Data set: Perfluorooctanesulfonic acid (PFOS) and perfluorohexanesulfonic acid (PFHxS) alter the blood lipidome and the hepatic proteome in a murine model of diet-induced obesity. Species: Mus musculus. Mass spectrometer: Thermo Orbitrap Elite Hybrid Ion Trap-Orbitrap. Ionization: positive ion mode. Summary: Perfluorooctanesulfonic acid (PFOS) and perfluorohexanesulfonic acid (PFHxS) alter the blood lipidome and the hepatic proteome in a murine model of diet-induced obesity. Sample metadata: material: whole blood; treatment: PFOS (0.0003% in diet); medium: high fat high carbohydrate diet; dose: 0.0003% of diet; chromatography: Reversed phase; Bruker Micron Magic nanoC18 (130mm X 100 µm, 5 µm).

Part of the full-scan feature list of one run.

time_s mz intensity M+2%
2189 513.230 1.2e5 -
2189 411.121 2.7e4 -
2196 409.176 1.6e6 2
2196 387.193 1.4e6 2
2196 461.212 2.4e4 -
2205 437.193 2.1e5 -
2205 453.173 7.6e4 -
2205 415.211 5.8e4 -
2207 485.113 9.1e5 26
2216 373.256 2.4e4 -
2225 539.210 9.1e5 4
2225 534.255 1.6e5 -
2225 517.228 8.6e4 -
2230 359.240 6.8e4 -
2230 489.070 4.6e4 13
2233 599.266 4.1e4 -
2254 413.074 2.1e5 11
2259 625.245 1.3e5 -
2259 620.289 2.6e4 -
2263 402.964 3.6e4 -
2266 357.278 4.0e4 -
2266 415.282 2.3e4 -
2266 760.584 2.3e4 -
2272 352.340 3.5e4 -
2276 418.995 2.5e4 -
2280 524.370 9.8e4 3
2309 487.093 2.1e5 14
2339 487.092 1.5e5 -
2349 554.176 3.1e4 -
2365 355.070 1.3e7 23
2365 559.131 1.7e6 31
2365 411.094 1.5e6 16
2365 373.098 5.3e5 -
2365 503.107 3.0e5 -
2365 359.063 1.2e5 3
2365 519.138 1.2e5 21
2365 554.175 9.3e4 -
2365 405.262 6.8e4 -
2365 374.097 6.4e4 3
2365 505.104 5.4e4 6
2365 758.568 4.0e4 -
2365 361.234 3.8e4 -
2365 449.287 3.5e4 -
2365 493.313 3.4e4 -
2365 463.130 2.7e4 -
2369 389.112 3.5e4 14
2405 352.341 7.0e4 2
2405 633.149 3.7e4 25
2405 418.996 2.7e4 -
2409 561.111 1.3e5 20
2451 469.081 2.9e4 16
2469 445.120 4.8e5 22
2476 469.081 2.8e4 18
2480 1112.288 1.8e5 61
2480 1111.288 1.6e5 -
2480 1037.269 1.3e5 87
2480 815.213 1.3e5 55
2480 963.250 8.8e4 78
2480 889.232 7.3e4 61
2480 741.194 5.5e4 41
2480 1185.306 5.4e4 -
2480 447.099 5.3e4 19
2480 595.136 4.6e4 26
2480 1260.326 4.5e4 63
2480 760.200 4.1e4 50
2480 633.149 3.8e4 28
2480 635.128 3.4e4 28
2480 577.125 3.4e4 26
2480 418.995 3.3e4 19
2480 1259.325 3.2e4 -
2480 505.086 3.1e4 23
2480 593.157 3.1e4 25
2480 628.194 2.5e4 33
2480 537.149 2.3e4 -
2489 352.340 2.0e5 1
2489 519.138 1.9e5 16
2489 373.081 4.7e4 -
2491 373.099 6.4e5 -
2491 559.131 2.7e5 20
2491 374.097 8.4e4 3
2491 554.175 4.7e4 -
2491 375.095 2.9e4 -
2501 637.304 5.9e4 7
2516 469.313 2.9e4 -
2546 633.150 2.4e5 23
2546 593.156 3.1e4 32
2554 358.067 6.8e5 2
2554 359.063 1.4e5 3
2557 373.099 5.4e5 -
2557 559.131 4.7e5 17
2557 519.138 1.1e5 19
2557 374.097 6.3e4 4
2576 352.340 1.8e5 -
2588 709.147 3.6e4 36
2596 469.081 6.1e4 14
2616 593.156 8.3e4 27
2618 633.150 6.5e5 29
2622 816.213 4.8e4 -
2622 628.193 4.7e4 29
2640 563.073 1.0e5 -
2640 815.213 6.9e4 -
2640 1037.269 5.1e4 -
2640 537.534 4.3e4 6
2640 549.021 4.1e4 -
2640 817.211 3.7e4 22
2645 503.107 5.7e5 20
2645 577.125 1.1e5 24
2645 521.117 8.3e4 18
2645 543.099 5.0e4 23
2645 707.167 2.8e4 40
2645 667.174 2.7e4 34
2669 373.098 3.9e5 -
2669 359.063 1.3e5 -
2669 374.097 3.9e4 -
2687 543.099 1.5e5 17
2687 537.535 8.8e4 6
2687 521.117 6.0e4 -
2713 783.165 4.3e4 41
2739 543.099 2.4e5 15
2739 689.156 4.7e4 -
2739 653.122 2.4e4 37
2751 483.133 3.3e4 17
2759 521.117 1.4e5 18
2764 684.202 3.7e5 32
2764 352.340 2.4e5 2
2764 537.534 6.4e4 6
2832 463.130 3.8e4 13
2836 355.070 1.5e7 -
2836 445.120 4.8e6 26
2836 359.028 1.3e6 15
2836 667.175 1.1e6 34
2836 707.168 9.9e5 38
2836 651.144 7.8e5 31
2836 373.098 5.7e5 -
2836 702.212 1.7e5 34
2836 374.097 6.5e4 -
2836 449.113 6.4e4 -
2836 382.044 3.9e4 15
2836 375.095 2.6e4 -
2856 684.202 5.5e5 34
2856 689.156 6.7e4 34
2860 369.086 3.2e4 -
2877 495.266 3.7e4 -
2885 355.070 8.5e6 -
2897 352.340 4.3e5 -
2897 607.390 1.2e5 9
2897 443.104 3.2e4 -
2897 543.136 2.5e4 23
2901 764.572 2.1e5 14
2901 551.327 4.5e4 -
2906 663.453 8.5e5 8
2906 857.184 2.1e5 55
2906 447.100 1.5e5 21
2906 949.217 1.4e5 -
2906 685.434 3.1e4 -
2906 852.228 2.8e4 63
2922 1003.241 5.3e5 75
2926 963.250 3.0e6 84
2926 873.200 4.9e5 -
2926 947.218 2.3e5 -
2926 876.198 1.6e5 -
2926 950.217 9.0e4 19
2926 1336.342 2.9e4 -
2926 1333.342 2.7e4 -
2926 1118.279 2.5e4 -
2946 355.070 2.5e7 23
2946 358.067 9.2e5 2
2946 400.985 9.0e5 -
2946 359.063 2.0e5 -
2946 369.122 9.5e4 -
2946 373.104 7.1e4 -
2946 417.040 4.5e4 -
2946 636.162 4.4e4 31
2946 587.162 2.6e4 40
2950 617.118 1.9e6 27
2950 650.178 8.2e4 34
2955 595.137 9.3e5 24
2955 616.139 6.9e5 -
2955 505.088 2.0e5 -
2955 998.286 1.8e5 -
2955 1002.284 4.3e4 -
2958 612.165 3.9e5 30
2970 373.098 6.8e5 -
2974 505.106 7.3e6 5
2974 416.037 1.6e6 -
2974 647.165 2.6e4 -
2978 790.246 2.4e4 -
2978 804.262 2.3e4 -
2982 744.193 1.8e6 -
2982 725.164 1.5e6 38
2982 797.160 6.1e4 -
2982 1220.343 2.7e4 -
2986 1000.285 1.3e5 -
2986 1146.324 7.4e4 -
2986 358.071 6.7e4 -
2986 1073.306 3.1e4 -
2986 1150.322 2.8e4 -
2986 983.255 2.3e4 -
2989 924.269 1.9e6 68
2989 832.239 2.4e5 -
2989 557.151 1.5e5 29
2989 834.237 1.3e5 -
2989 837.195 8.8e4 44
2989 624.199 7.2e4 27
2989 850.250 6.3e4 -
2989 1148.323 6.1e4 -
2989 631.112 5.9e4 33
2989 638.214 3.3e4 -
2989 547.402 2.8e4 -
2989 787.109 2.6e4 -
2993 758.221 2.4e4 -
2997 357.072 2.7e5 -
2997 654.143 2.0e5 16
2997 711.111 1.0e5 -
2997 550.022 7.5e4 -
2997 655.121 7.3e4 -
2997 623.040 7.1e4 -
2997 563.165 5.4e4 -
2997 639.072 5.2e4 -
2997 1022.238 3.0e4 -
2997 641.069 2.5e4 -
2997 461.951 2.4e4 -
2997 493.014 2.2e4 -
3001 503.108 2.1e7 -
3001 577.126 7.5e6 32
3001 415.037 4.9e6 -
3001 519.139 4.0e6 20
3001 489.056 1.9e6 18
3001 417.034 9.6e5 6
3001 563.074 6.2e5 23
3001 418.995 3.9e5 18
3001 521.118 3.6e5 21
3001 531.407 2.3e5 -
3001 401.984 2.0e5 -
3001 373.080 1.9e5 14
3001 402.964 9.9e4 25
3001 374.097 7.0e4 -
3001 389.112 6.6e4 -
3001 523.133 6.4e4 -
3001 565.054 6.2e4 29
3001 433.064 5.3e4 -
3001 368.991 5.1e4 -
3001 433.047 4.7e4 -
3001 551.018 4.1e4 -
3001 478.190 3.8e4 -
3001 713.091 3.7e4 -
3001 491.036 3.6e4 -
3001 375.095 3.4e4 -
3001 949.196 3.3e4 -
3001 442.011 3.0e4 -
3001 549.058 2.9e4 -
3001 970.244 2.6e4 -
3001 435.079 2.2e4 -
3005 889.233 1.8e7 78
3005 593.158 6.4e6 31
3005 651.145 1.8e6 30
3005 1111.287 1.1e6 -
3005 1037.268 4.4e5 81
3005 475.003 3.6e5 20
3005 505.088 3.4e5 29
3005 447.100 2.9e5 22
3005 579.106 2.8e5 30
3005 637.092 2.4e5 33
3005 1259.325 1.3e5 -
3005 402.982 1.3e5 -
3005 433.089 7.7e4 -
3005 566.071 5.8e4 -
3005 1008.361 4.8e4 77
3005 785.130 4.5e4 47
3005 950.196 3.4e4 -
3005 463.131 3.3e4 -
3005 374.102 3.0e4 -
3005 697.059 2.9e4 -
3005 990.191 2.4e4 -
3008 781.187 9.1e6 -
3008 741.195 8.4e6 56
3008 929.224 7.0e6 73
3008 615.139 1.7e6 -
3008 873.201 1.5e6 60
3008 815.213 1.3e6 47
3008 1112.288 1.2e6 61
3008 617.136 3.9e5 13
3008 1185.306 3.9e5 106
3008 667.176 3.6e5 35
3008 786.181 2.6e5 10
3008 746.190 2.5e5 9
3008 1152.280 2.1e5 50
3008 653.125 2.1e5 -
3008 855.205 2.0e5 54
3008 799.181 1.9e5 48
3008 1151.279 1.8e5 -
3008 833.239 1.8e5 -
3008 1261.324 1.6e5 48
3008 549.022 1.5e5 -
3008 727.143 1.4e5 58
3008 767.135 1.0e5 44
3008 1077.260 9.7e4 76
3008 707.168 8.5e4 43
3008 508.101 8.2e4 -
3008 1225.298 8.0e4 -
3008 841.153 7.8e4 -
3008 801.161 7.2e4 44
3008 541.120 7.2e4 -
3008 842.155 7.1e4 28
3008 1147.324 6.9e4 -
3008 767.171 6.4e4 38
3008 712.111 6.3e4 32
3008 399.005 6.2e4 -
3008 460.951 5.8e4 -
3008 765.155 5.6e4 -
3008 669.155 5.5e4 37
3008 432.067 5.3e4 -
3008 762.180 5.2e4 79
3008 1095.255 5.0e4 89
3008 534.970 5.0e4 29
3008 684.201 5.0e4 -
3008 914.197 4.8e4 57
3008 751.194 4.5e4 50
3008 945.197 3.5e4 -
3008 1072.306 3.5e4 -
3008 1333.343 3.5e4 -
3008 640.072 3.4e4 -
3008 625.038 3.3e4 -
3008 795.220 3.2e4 -
3008 913.190 3.1e4 -
3008 639.628 3.1e4 -
3008 1299.317 3.0e4 -
3008 1021.237 2.9e4 -
3008 714.091 2.9e4 -
3008 633.150 2.9e4 -
3008 652.193 2.9e4 -
3008 1075.305 2.8e4 -
3008 860.326 2.8e4 -
3008 623.077 2.7e4 -
3008 564.165 2.7e4 -
3008 760.201 2.7e4 -
3008 1023.238 2.6e4 -
3008 492.035 2.4e4 -
3008 507.066 2.4e4 -
3008 901.210 2.4e4 -
3008 569.384 2.4e4 -
3008 1023.215 2.3e4 -
3012 645.204 5.8e4 24
3012 987.210 3.1e4 -
3012 554.393 2.3e4 -
3016 358.048 3.7e4 -
3020 429.089 3.2e7 28
3020 445.120 2.4e7 27
3020 610.184 1.0e7 38
3020 359.028 3.6e6 14
3020 433.082 3.9e5 -
3020 367.992 2.9e5 -
3020 536.165 1.6e5 26
3020 357.050 1.4e5 -
3020 382.044 1.3e5 20
3020 691.136 3.7e4 -
3020 363.022 3.5e4 -
3020 1229.298 3.4e4 -
3020 443.105 3.3e4 -
3020 1222.343 3.3e4 47
3020 493.049 3.1e4 -
3020 563.110 3.0e4 -
3020 759.222 2.4e4 -
3024 467.102 8.5e6 21
3024 462.147 1.2e6 14
3024 449.114 2.7e5 -
3024 601.177 1.7e5 27
3024 471.095 8.2e4 -
3024 362.024 8.1e4 -
3024 835.237 7.0e4 -
3024 553.389 6.6e4 -
3024 413.057 5.9e4 -
3024 1149.323 5.3e4 -
3024 369.989 4.5e4 -
3024 483.076 3.9e4 -
3024 852.248 3.5e4 -
3024 452.077 3.3e4 -
3024 603.140 3.2e4 -
3024 1074.305 2.8e4 -
3024 369.086 2.7e4 -
3047 783.186 5.3e6 14
3047 776.232 3.6e6 52
3047 759.571 7.4e4 -
3047 797.160 6.6e4 -
3047 788.615 6.0e4 -
3047 786.599 5.0e4 -
3047 788.520 4.6e4 -
3047 761.587 4.2e4 -
3047 799.158 3.5e4 -
3047 753.611 2.9e4 -
3047 803.168 2.8e4 43
3047 785.586 2.3e4 -
3055 352.340 4.6e5 -
3099 758.568 1.5e5 -
3099 760.584 9.3e4 -
3099 734.568 8.0e4 10
3099 544.339 6.0e4 -
3099 703.573 5.9e4 -
3099 520.339 4.4e4 -
3099 784.582 3.4e4 -
3111 399.080 1.6e5 -
3111 478.329 3.0e4 -
3111 391.091 2.7e4 -
3144 393.086 3.6e4 -
3157 451.164 3.0e5 2
3157 473.146 1.4e5 2
3169 395.102 1.1e5 1
3171 544.339 6.2e4 3
3197 726.164 2.6e4 -
3224 776.232 6.8e5 61
3224 924.269 4.9e4 66
3224 725.163 4.0e4 -
